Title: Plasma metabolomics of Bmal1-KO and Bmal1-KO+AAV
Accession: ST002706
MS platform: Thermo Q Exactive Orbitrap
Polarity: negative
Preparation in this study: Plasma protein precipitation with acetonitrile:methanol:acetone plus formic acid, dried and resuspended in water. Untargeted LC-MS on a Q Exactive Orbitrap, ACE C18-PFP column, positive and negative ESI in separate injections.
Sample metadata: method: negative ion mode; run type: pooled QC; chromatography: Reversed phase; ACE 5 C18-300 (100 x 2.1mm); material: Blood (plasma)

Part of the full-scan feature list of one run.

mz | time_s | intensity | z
311.186 | 716 | 6.0e4 | 1
140.986 | 718 | 8.4e4 | -
253.181 | 719 | 2.3e4 | -
188.137 | 719 | 2.1e4 | -
564.330 | 719 | 4.6e4 | -
313.165 | 719 | 4.6e4 | -
313.201 | 720 | 2.2e4 | -
241.144 | 721 | 7.0e4 | 1
287.222 | 721 | 3.4e4 | 1
215.051 | 722 | 1.0e5 | 1
207.102 | 722 | 3.3e4 | -
207.139 | 723 | 6.6e4 | 1
305.081 | 724 | 9.3e4 | 1
476.278 | 726 | 8.1e4 | 1
401.293 | 727 | 1.2e5 | 1
428.312 | 727 | 4.9e4 | 1
479.310 | 727 | 2.5e4 | 1
231.160 | 728 | 2.2e4 | -
221.082 | 728 | 7.4e4 | 1
227.165 | 729 | 6.9e4 | 1
279.157 | 729 | 1.6e5 | 1
273.207 | 729 | 3.2e4 | -
347.145 | 729 | 2.8e4 | -
93.007 | 730 | 3.4e4 | -
183.102 | 731 | 4.9e4 | 1
310.174 | 731 | 2.8e4 | -
377.158 | 731 | 2.1e4 | -
253.144 | 731 | 4.7e4 | 1
279.159 | 734 | 1.2e5 | 1
191.107 | 734 | 7.3e4 | 1
166.051 | 734 | 2.3e4 | -
313.238 | 734 | 2.0e4 | -
313.202 | 736 | 3.8e4 | 1
285.116 | 736 | 2.3e4 | -
211.134 | 736 | 4.1e4 | -
267.121 | 736 | 3.2e4 | -
199.134 | 736 | 1.6e5 | 1
236.105 | 737 | 9.8e4 | 1
273.207 | 737 | 9.4e4 | 1
221.154 | 737 | 6.7e4 | 1
